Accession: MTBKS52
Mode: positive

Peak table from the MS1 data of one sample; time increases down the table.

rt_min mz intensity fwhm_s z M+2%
16.34 496.474 4.9e1 11 - -
16.34 587.516 4.4e1 5 - -
16.34 718.690 3.5e1 9 - -
16.34 708.711 2.7e1 5 - -
16.34 685.635 2.7e1 4 - -
16.34 738.685 2.7e1 6 - -
16.34 726.668 2.6e1 11 - -
16.35 664.648 6.4e1 10 - -
16.35 690.670 4.8e1 7 - -
16.35 597.591 4.0e1 6 - -
16.35 615.530 3.5e1 4 - -
16.35 496.464 3.5e1 5 - -
16.35 705.696 2.7e1 5 - -
16.35 115.086 1.2e1 5 - -
16.35 565.538 5.8e1 14 - -
16.35 617.568 4.1e1 9 - -
16.35 535.488 3.7e1 5 - -
16.35 639.653 3.3e1 4 - -
16.35 469.910 2.5e1 7 - -
16.35 401.929 1.6e1 3 - -
16.35 707.476 1.6e1 4 - -
16.35 794.717 1.2e1 4 - -
16.36 698.635 3.0e1 3 - -
16.36 484.474 3.0e1 5 - -
16.36 184.984 2.8e1 6 - -
16.36 728.672 2.5e1 6 - -
16.36 504.446 2.4e1 7 - -
16.36 486.496 2.1e1 4 - -
16.36 735.744 1.5e1 5 - -
16.37 546.487 5.3e1 3 - -
16.37 551.518 5.2e1 22 - -
16.37 575.518 4.2e1 14 - -
16.37 677.645 3.8e1 5 - -
16.37 643.587 3.3e1 4 - -
16.37 102.082 2.4e1 10 - -
16.37 544.470 2.3e1 5 - -
16.37 145.950 1.8e1 6 - -
16.37 450.384 1.7e1 5 - -
16.38 522.488 6.2e1 8 1 -
16.38 508.473 5.1e1 16 - -
16.38 482.461 2.7e1 4 - -
16.38 468.441 1.7e1 4 - -
16.39 678.655 6.1e1 4 - -
16.39 649.629 6.0e1 12 - -
16.39 637.624 5.4e1 11 - -
16.39 665.647 4.8e1 9 - -
16.39 635.621 4.7e1 3 - -
16.39 712.668 3.0e1 7 - -
16.39 527.532 2.5e1 6 - -
16.39 740.693 2.2e1 5 - -
16.39 450.397 1.4e1 6 - -
16.40 688.651 6.5e1 14 - -
16.40 623.607 5.8e1 20 - -
16.40 716.691 3.9e1 6 - -
16.40 651.647 3.8e1 3 - -
16.40 539.520 3.8e1 4 - -
16.40 494.454 3.4e1 3 - -
16.40 742.685 2.5e1 10 - -
16.40 519.460 2.3e1 5 - -
16.40 115.083 1.8e1 8 - -
16.41 609.601 6.4e1 14 - -
16.41 704.682 4.9e1 11 - -
16.41 601.528 4.1e1 5 - -
16.41 555.554 3.9e1 3 - -
16.41 539.529 3.9e1 4 - -
16.41 530.456 2.2e1 5 - -
16.41 666.806 2.1e1 5 - -
16.41 487.360 2.0e1 3 - -
16.41 304.972 1.7e1 5 - -
16.41 186.145 1.4e1 3 - -
16.41 751.497 1.4e1 6 - -
16.41 542.544 4.5e1 8 - -
16.41 673.628 4.0e1 12 - -
16.41 702.655 3.7e1 3 - -
16.41 654.573 3.5e1 6 - -
16.41 452.289 2.0e1 6 - -
16.42 520.478 4.6e1 3 - -
16.42 686.643 4.6e1 5 - -
16.42 532.474 4.2e1 7 - -
16.42 454.419 1.4e1 5 - -
16.42 786.775 1.1e1 4 - -
16.43 560.499 5.8e1 9 - -
16.43 735.641 1.0e1 4 - -
16.44 633.595 6.4e1 18 - -
16.44 700.657 4.4e1 8 - -
16.44 611.598 3.7e1 4 - -
16.44 511.493 2.6e1 4 - -
16.44 430.275 1.2e1 5 - -
16.45 579.557 6.4e1 7 - -
16.45 265.958 5.7e1 19 - -
16.45 672.612 5.0e1 7 - -
16.45 603.543 3.9e1 4 - -
16.45 407.323 2.3e1 5 - -
16.45 771.727 2.0e1 3 - -
16.45 529.404 1.8e1 4 - -
16.45 759.715 1.5e1 5 - -
16.45 721.745 1.3e1 4 - -
16.46 586.509 4.7e1 4 - -
16.46 600.533 4.7e1 6 - -
16.46 641.571 3.6e1 8 - -
